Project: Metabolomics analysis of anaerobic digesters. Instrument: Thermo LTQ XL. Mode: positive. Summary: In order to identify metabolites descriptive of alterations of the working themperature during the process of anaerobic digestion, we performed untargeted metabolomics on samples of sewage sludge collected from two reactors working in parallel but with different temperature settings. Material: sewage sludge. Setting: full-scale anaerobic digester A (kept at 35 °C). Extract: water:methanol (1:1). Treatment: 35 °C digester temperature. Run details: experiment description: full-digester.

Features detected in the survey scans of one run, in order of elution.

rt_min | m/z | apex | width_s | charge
15.38 | 638.405 | 1.9e4 | 12 | -
15.38 | 330.897 | 1.3e4 | 8 | -
15.38 | 391.224 | 1.1e4 | 12 | -
15.38 | 159.015 | 9.8e3 | 9 | -
15.38 | 149.117 | 8.8e3 | 6 | -
15.39 | 771.234 | 1.3e4 | 10 | -
15.39 | 167.110 | 1.2e4 | 5 | -
15.39 | 620.794 | 1.2e4 | 7 | -
15.39 | 193.143 | 1.1e4 | 6 | -
15.41 | 177.006 | 1.2e4 | 17 | -
15.41 | 60.057 | 1.1e4 | 9 | -
15.41 | 326.067 | 1.0e4 | 10 | -
15.42 | 256.939 | 1.8e4 | 35 | -
15.42 | 139.990 | 1.3e4 | 62 | -
15.42 | 202.056 | 1.2e4 | 20 | -
15.44 | 143.994 | 1.2e4 | 11 | -
15.44 | 458.350 | 1.1e4 | 12 | -
15.45 | 242.284 | 5.4e4 | 424 | -
15.45 | 98.975 | 3.7e4 | 8 | -
15.45 | 274.274 | 1.2e4 | 7 | -
15.47 | 104.992 | 2.9e4 | 19 | -
15.47 | 793.246 | 1.4e4 | 18 | -
15.47 | 302.305 | 8.8e3 | 12 | -
15.48 | 180.978 | 1.3e5 | 60 | -
15.48 | 112.895 | 2.7e4 | 8 | -
15.48 | 98.000 | 1.1e4 | 12 | -
15.50 | 480.279 | 1.6e4 | 9 | -
15.50 | 151.096 | 1.4e4 | 54 | -
15.51 | 246.206 | 2.3e4 | 35 | -
15.51 | 200.945 | 9.4e3 | 10 | -
15.51 | 262.042 | 9.4e3 | 7 | -
15.53 | 104.106 | 1.5e4 | 15 | -
15.53 | 496.955 | 9.1e3 | 12 | -
15.54 | 620.592 | 1.4e4 | 12 | -
15.56 | 200.027 | 4.7e4 | 13 | -
15.56 | 200.018 | 3.7e4 | 12 | -
15.56 | 185.021 | 1.2e4 | 18 | -
15.56 | 411.321 | 9.6e3 | 8 | -
15.57 | 90.525 | 1.0e4 | 5 | -
15.57 | 206.991 | 8.5e3 | 5 | -
15.59 | 105.042 | 2.3e4 | 21 | -
15.59 | 114.091 | 1.2e4 | 23 | -
15.59 | 158.981 | 9.8e3 | 19 | -
15.59 | 122.964 | 8.5e3 | 7 | -
15.60 | 164.107 | 6.3e4 | 22 | -
15.60 | 104.992 | 3.0e4 | 16 | -
15.60 | 164.119 | 1.6e4 | 12 | -
15.60 | 166.114 | 1.1e4 | 20 | -
15.60 | 242.087 | 9.8e3 | 5 | -
15.62 | 200.014 | 1.3e4 | 37 | -
15.62 | 193.143 | 1.1e4 | 17 | -
15.62 | 223.010 | 1.0e4 | 8 | -
15.62 | 638.002 | 9.6e3 | 7 | -
15.63 | 287.116 | 7.7e4 | 29 | -
15.63 | 77.071 | 2.3e4 | 14 | -
15.63 | 647.009 | 1.4e4 | 9 | -
15.63 | 638.404 | 1.2e4 | 6 | -
15.65 | 200.028 | 3.2e4 | 20 | -
15.65 | 168.122 | 1.4e4 | 26 | -
15.65 | 258.971 | 1.1e4 | 9 | -
15.65 | 464.307 | 9.3e3 | 5 | -
15.66 | 82.026 | 1.1e4 | 15 | -
15.66 | 358.368 | 9.6e3 | 4 | -
15.66 | 223.005 | 8.8e3 | 12 | -
15.68 | 59.061 | 1.4e4 | 18 | -
15.68 | 207.159 | 8.5e3 | 12 | -
15.69 | 158.012 | 2.6e5 | 31 | -
15.69 | 180.994 | 1.1e4 | 10 | -
15.69 | 102.034 | 1.0e4 | 8 | -
15.69 | 199.180 | 9.9e3 | 6 | -
15.69 | 524.306 | 9.6e3 | 9 | -
15.69 | 239.106 | 8.9e3 | 10 | -
15.71 | 629.599 | 1.8e4 | 14 | -
15.71 | 256.952 | 1.6e4 | 11 | -
15.71 | 268.103 | 1.2e4 | 14 | -
15.71 | 60.057 | 1.1e4 | 14 | -
15.71 | 378.321 | 8.9e3 | 15 | -
15.72 | 638.202 | 1.4e4 | 11 | -
15.72 | 165.965 | 1.4e4 | 21 | -
15.72 | 165.115 | 1.2e4 | 18 | -
15.73 | 268.097 | 3.3e4 | 12 | -
15.73 | 138.938 | 2.4e4 | 24 | -
15.73 | 391.224 | 8.8e3 | 9 | -
15.75 | 112.895 | 2.2e4 | 20 | -
15.75 | 261.130 | 8.1e3 | 4 | -
15.75 | 185.021 | 8.1e3 | 5 | -
15.76 | 546.400 | 1.8e4 | 7 | -
15.76 | 436.944 | 1.4e4 | 28 | -
15.76 | 159.999 | 1.3e4 | 19 | -
15.76 | 646.807 | 1.3e4 | 14 | -
15.76 | 267.171 | 8.3e3 | 11 | -
15.78 | 243.287 | 1.5e4 | 15 | -
15.78 | 355.944 | 1.1e4 | 5 | -
15.78 | 330.897 | 9.2e3 | 9 | -
15.79 | 647.008 | 1.2e4 | 8 | -
15.79 | 163.132 | 9.9e3 | 22 | -
15.79 | 131.162 | 8.7e3 | 14 | -
15.79 | 181.979 | 8.6e3 | 7 | -
15.81 | 274.273 | 9.5e3 | 20 | -
15.82 | 165.109 | 1.8e5 | 25 | -
15.82 | 199.180 | 8.1e3 | 11 | -
15.82 | 98.964 | 8.0e3 | 6 | -
15.84 | 136.940 | 1.8e5 | 129 | -
15.84 | 120.966 | 8.0e4 | 69 | -
15.84 | 164.117 | 2.0e4 | 9 | -
15.84 | 204.994 | 2.0e4 | 35 | -
15.84 | 153.090 | 1.6e4 | 43 | -
15.84 | 242.087 | 1.2e4 | 27 | -
15.84 | 200.945 | 9.1e3 | 8 | -
15.84 | 262.041 | 8.7e3 | 13 | -
15.84 | 358.368 | 8.2e3 | 4 | -
15.85 | 198.185 | 2.7e4 | 15 | -
15.85 | 105.042 | 2.6e4 | 14 | -
15.85 | 146.094 | 1.9e4 | 30 | -
15.85 | 204.141 | 1.4e4 | 23 | -
15.85 | 159.015 | 1.3e4 | 21 | -
15.85 | 223.010 | 1.0e4 | 19 | -
15.85 | 200.105 | 8.9e3 | 19 | -
15.87 | 268.098 | 1.9e4 | 10 | -
15.87 | 197.955 | 1.8e4 | 12 | -
15.87 | 629.198 | 1.4e4 | 13 | -
15.87 | 261.047 | 1.2e4 | 13 | -
15.87 | 217.104 | 1.2e4 | 12 | -
15.87 | 611.354 | 1.1e4 | 32 | -
15.87 | 208.990 | 9.6e3 | 12 | -
15.87 | 72.879 | 9.3e3 | 23 | -
15.87 | 372.346 | 8.0e3 | 6 | -
15.88 | 474.974 | 1.7e4 | 26 | -
15.90 | 139.991 | 1.5e4 | 9 | -
15.90 | 503.376 | 9.0e3 | 16 | -
15.91 | 287.116 | 7.1e4 | 8 | -
15.91 | 218.996 | 2.9e4 | 11 | -
15.91 | 647.210 | 1.8e4 | 7 | -
15.91 | 117.113 | 1.8e4 | 28 | -
15.91 | 356.472 | 1.5e4 | 15 | -
15.91 | 257.967 | 1.2e4 | 15 | -
15.91 | 164.099 | 1.1e4 | 50 | -
15.91 | 143.994 | 9.6e3 | 4 | -
15.93 | 98.975 | 2.9e4 | 20 | -
15.93 | 524.305 | 1.4e4 | 24 | -
15.93 | 655.613 | 1.2e4 | 7 | -
15.93 | 572.940 | 8.9e3 | 4 | -
15.94 | 191.022 | 1.5e4 | 47 | -
15.94 | 193.142 | 1.1e4 | 10 | -
15.94 | 166.114 | 1.0e4 | 20 | -
15.96 | 112.895 | 2.3e4 | 14 | -
15.96 | 166.112 | 1.5e4 | 12 | -
15.96 | 512.929 | 8.0e3 | 7 | -
15.97 | 638.002 | 1.1e4 | 8 | -
15.97 | 277.104 | 1.0e4 | 6 | -
15.97 | 201.020 | 8.2e3 | 6 | -
15.99 | 256.946 | 1.2e4 | 18 | -
16.00 | 164.106 | 5.0e4 | 5 | -
16.00 | 419.276 | 2.9e4 | 66 | -
16.00 | 455.347 | 1.5e4 | 81 | -
16.00 | 164.119 | 1.1e4 | 11 | -
16.00 | 306.264 | 1.0e4 | 10 | -
16.00 | 83.060 | 9.1e3 | 10 | -
16.02 | 200.028 | 2.6e4 | 4 | -
16.02 | 158.984 | 2.1e4 | 7 | -
16.02 | 168.122 | 1.2e4 | 10 | -
16.03 | 207.158 | 9.5e3 | 6 | -
16.05 | 656.215 | 2.2e4 | 5 | -
16.05 | 139.990 | 1.3e4 | 25 | -
16.06 | 287.116 | 6.5e4 | 10 | -
16.06 | 60.045 | 1.5e4 | 12 | -
16.06 | 79.990 | 1.5e4 | 5 | -
16.06 | 146.094 | 1.4e4 | 4 | -
16.06 | 496.956 | 1.0e4 | 12 | -
16.08 | 81.987 | 5.1e4 | 31 | -
16.08 | 158.987 | 1.6e4 | 4 | -
16.08 | 81.520 | 1.6e4 | 13 | -
16.08 | 90.525 | 1.2e4 | 12 | -
16.08 | 232.929 | 8.6e3 | 12 | -
16.09 | 656.014 | 1.6e4 | 33 | -
16.09 | 158.984 | 1.6e4 | 20 | -
16.09 | 325.073 | 1.2e4 | 12 | -
16.09 | 320.978 | 1.1e4 | 12 | -
16.10 | 223.005 | 1.5e4 | 12 | -
16.10 | 181.979 | 9.3e3 | 17 | -
16.10 | 199.180 | 9.3e3 | 5 | -
16.10 | 177.006 | 9.0e3 | 9 | -
16.12 | 256.951 | 2.0e4 | 4 | -
16.12 | 164.140 | 1.0e4 | 40 | -
16.13 | 81.987 | 5.4e4 | 52 | -
16.13 | 105.042 | 2.2e4 | 16 | -
16.13 | 164.079 | 1.1e4 | 41 | -
16.13 | 158.000 | 9.2e3 | 43 | -
16.13 | 82.970 | 7.9e3 | 11 | -
16.15 | 118.086 | 3.4e4 | 20 | -
16.15 | 567.328 | 2.3e4 | 7 | -
16.15 | 104.992 | 2.2e4 | 33 | -
16.15 | 213.934 | 1.6e4 | 12 | -
16.15 | 326.067 | 1.5e4 | 41 | -
16.15 | 96.921 | 1.3e4 | 26 | -
16.15 | 167.963 | 1.3e4 | 20 | -
16.15 | 239.106 | 1.2e4 | 15 | -
16.15 | 200.013 | 1.1e4 | 20 | -
16.16 | 158.012 | 2.0e5 | 78 | -
16.16 | 200.019 | 3.6e4 | 14 | 1
